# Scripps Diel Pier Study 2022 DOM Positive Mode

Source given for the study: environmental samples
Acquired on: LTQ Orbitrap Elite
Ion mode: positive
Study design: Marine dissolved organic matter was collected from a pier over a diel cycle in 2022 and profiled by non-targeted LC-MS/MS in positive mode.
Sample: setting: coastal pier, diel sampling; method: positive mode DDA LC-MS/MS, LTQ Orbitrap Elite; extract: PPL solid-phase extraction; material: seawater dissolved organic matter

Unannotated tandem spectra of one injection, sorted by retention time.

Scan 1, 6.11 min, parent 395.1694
80.1003 15
138.9349 14
169.8047 15
213.0944 25
245.0056 18
277.0855 14
303.1376 36
331.1314 37
332.2722 15
335.0970 35
335.1284 41
335.1666 23
349.1806 27
353.1779 23
357.2252 87
363.1203 25
363.1562 91
377.1035 69
377.2124 24
383.9955 100
385.0045 37

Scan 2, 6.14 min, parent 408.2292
127.0305 1
154.0859 2
164.1066 1
208.1331 1
236.1643 1
308.1771 1
372.2525 1
408.2292 100

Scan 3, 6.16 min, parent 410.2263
154.0857 1
236.1636 1
310.1735 1
332.1456 1
364.1749 1
372.2529 1
378.1530 1
392.1673 1
410.2262 100

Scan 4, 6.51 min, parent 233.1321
209.0381 2
233.1315 100

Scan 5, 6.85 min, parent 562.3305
154.1218 1
156.1013 7
157.1049 1
452.2734 1
469.2888 1
470.2832 3
471.2872 1
486.2967 1
487.2997 6
488.2938 14
489.2953 3
508.2984 1
525.3142 3
526.3102 6
527.3126 2
543.3258 9
544.3207 19
545.3237 5
562.3311 100

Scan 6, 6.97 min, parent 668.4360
88.0387 18
111.0801 5
121.1005 5
125.0957 5
137.0954 5
155.1057 26
161.0953 6
175.1477 6
185.1159 7
211.1322 8
211.1678 8
215.1275 8
245.1533 5
254.2115 5
257.1380 5
280.1901 17
298.2001 100
301.1797 7
319.1888 7
337.2003 16
376.2856 6
378.2656 5
394.2935 14
614.4056 5
624.4498 6
632.4210 10
650.4230 40
668.4384 79

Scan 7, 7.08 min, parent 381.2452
50.9105 9
54.9999 9
60.9571 9
65.9316 9
71.0497 13
135.8430 12
202.8586 11
235.0765 10
266.7203 11
269.3391 15
379.0607 12
381.2450 100

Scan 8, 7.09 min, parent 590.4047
62.0414 5
114.0548 4
116.0908 2
132.0648 4
166.1218 64
177.1670 2
254.1379 3
390.8344 2
490.3132 8
540.3651 13
558.3759 100
572.3936 6
590.4074 96

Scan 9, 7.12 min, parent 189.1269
174.1033 1
189.1266 100

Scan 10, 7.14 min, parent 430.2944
81.0329 5
81.0692 4
83.0487 4
93.0692 5
95.0486 12
96.0801 65
107.0849 8
109.0640 13
109.1006 9
112.0749 47
119.0845 4
121.0645 8
121.1003 8
123.0799 4
124.0748 5
126.0904 9
133.0406 5
133.1006 4
135.0800 6
142.0855 4
147.1162 4
149.0956 4
161.1317 4
205.1568 3
370.1651 4
394.2776 5
412.2847 5
430.2975 100

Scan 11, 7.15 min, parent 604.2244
65.0281 3
81.9544 4
97.0166 3
134.1605 4
136.1115 45
137.1149 8
176.7949 4
178.1205 4
183.0394 4
191.9703 4
210.1481 100
211.1516 31
360.2314 4
368.2231 4
393.2036 4
410.1858 4
447.0207 4
484.7256 4
535.1765 4

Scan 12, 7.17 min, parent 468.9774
169.0127 6
170.0159 1
174.0670 12
175.0745 5
176.0785 1
186.0153 2
300.9712 1
324.0619 1
326.9503 1
342.0720 1
468.9765 100

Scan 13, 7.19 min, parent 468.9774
169.0127 6
170.0161 1
174.0671 12
175.0746 5
176.0784 1
186.0154 2
300.9712 1
324.0616 1
326.9502 1
342.0723 1
468.9765 100

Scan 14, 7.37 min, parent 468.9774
169.0126 6
174.0670 12
175.0746 5
176.0780 1
186.0153 2
300.9710 1
324.0618 1
326.9501 1
342.0721 1
468.9763 100

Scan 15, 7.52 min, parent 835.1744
61.9006 4
73.9003 3
107.0854 3
109.0639 3
121.0637 4
149.0955 2
153.0898 3
167.0700 4
171.0254 3
176.9233 2
283.0413 21
297.0574 24
301.0519 29
330.1987 3
358.3918 3
408.7808 2
413.0667 32
427.0832 67
431.0777 61
543.0959 14
543.3666 3
557.1088 100
558.1154 4
561.1036 67
562.1111 4
687.1350 32
691.1262 12
835.1716 55

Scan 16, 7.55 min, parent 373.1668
61.0103 62
81.0692 57
89.0414 70
93.0690 89
95.0850 77
103.0568 88
105.0692 70
119.0849 58
121.1005 74
123.0792 61
131.0847 71
133.1001 77
135.0797 66
135.1160 60
147.1158 73
157.0673 72
159.1163 75
161.1313 60
173.1313 55
187.1108 58
299.1275 58
313.1090 57
313.1429 100
313.1795 65
327.1963 61
341.1398 81
355.1541 68
355.1905 100

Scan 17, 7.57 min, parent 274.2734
256.2623 1
274.2729 100

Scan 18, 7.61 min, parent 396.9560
107.0855 1
121.0642 1
121.1007 1
159.0802 1
173.0953 1
181.0858 1
203.1065 1
210.1847 1
227.2112 1
270.0533 1
285.0403 1
337.1459 1
337.1793 1
365.1420 1
369.1736 1
379.1930 1
379.3135 1
384.0010 1
385.0044 1
396.9553 100

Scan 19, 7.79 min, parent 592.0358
96.0802 5
110.0960 2
210.1043 2
240.1150 4
258.1247 24
260.1227 4
336.1288 2
336.1722 3
354.1372 7
356.1373 3
372.1478 100
374.1449 41
411.9799 4
429.9891 5
452.0764 3
454.0717 7
556.0652 3
574.0228 7
592.0349 58

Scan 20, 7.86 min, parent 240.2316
183.1737 1
240.2314 100

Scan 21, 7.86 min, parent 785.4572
62.0472 3
93.0693 3
125.8608 4
144.8975 3
159.9108 4
170.1173 3
195.0992 4
208.0339 4
224.9215 15
256.2055 3
259.9553 4
263.0871 4
315.0985 4
394.1718 5
481.9068 4
671.4098 7
689.4200 12
698.2634 6
707.4210 30
725.4342 78
726.2959 9
767.4467 17
785.4590 100

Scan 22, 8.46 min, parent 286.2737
118.0859 5
286.2735 100

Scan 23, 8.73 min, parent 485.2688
139.0150 21
177.0304 2
201.0340 3
213.0517 8
285.2416 100
405.2387 5
449.3088 2

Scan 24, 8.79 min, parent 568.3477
89.0593 74
90.9494 29
104.1066 61
105.0696 85
114.0635 27
121.0645 77
130.8610 33
130.8994 33
132.9790 29
133.0855 100
147.0804 55
149.0966 55
149.1707 32
152.0699 29
165.0917 64
170.9607 39
184.0734 99
203.1053 30
209.1195 35
217.7782 33
225.1266 34
227.0753 30
326.9836 34
329.8105 35
354.4356 34
450.1967 50
532.3643 53
552.0005 35

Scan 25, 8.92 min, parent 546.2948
50.9898 3
72.0298 4
79.0976 4
93.9888 5
104.1064 66
110.0186 4
123.8761 5
184.0727 100
188.9736 4
204.0748 5
214.7486 4
320.0881 4
333.7217 4
349.6503 4
361.9795 5
380.7159 5
404.9578 4
417.2729 4
448.1933 5
504.9675 4
528.0046 11
528.4628 4
529.0040 4

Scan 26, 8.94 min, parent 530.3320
60.9429 2
66.9570 3
67.8900 3
100.0519 3
169.2101 3
184.0732 6
200.9122 3
229.0058 3
258.2693 3
270.2062 6
271.2086 4
309.3582 3
377.1688 3
432.3455 100
462.0958 3
494.3581 6
498.2087 3
519.2662 3
527.9989 16

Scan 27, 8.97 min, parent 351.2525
81.0695 6
95.0850 5
107.0850 5
109.1007 6
119.0851 9
121.1006 9
133.1007 10
135.1164 10
145.1007 7
147.1163 18
149.1319 12
159.1161 11
161.1320 42
163.1115 6
163.1476 8
171.1162 8
173.1323 7
175.1477 24
177.1271 5
185.1325 7
189.1265 5
199.1478 8
217.1945 6
231.2100 15
241.1945 37
259.1332 6
259.2049 100
351.2561 50

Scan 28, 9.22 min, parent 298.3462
297.0645 1
297.2974 11
298.0178 1
298.0356 1
298.0767 45
298.1320 1
298.2680 1
298.2871 1
298.3036 3
298.3152 2
298.3459 100

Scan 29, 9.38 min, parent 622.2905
156.1009 3
218.1013 2
488.2922 3
506.3009 10
524.3127 100
604.2789 6
622.2874 36

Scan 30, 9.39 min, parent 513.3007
95.0851 2
109.1008 2
139.0149 21
177.0309 2
184.0728 7
201.0342 3
213.0515 9
313.2413 2
313.2726 100
433.2699 5
495.2707 2
513.3084 17
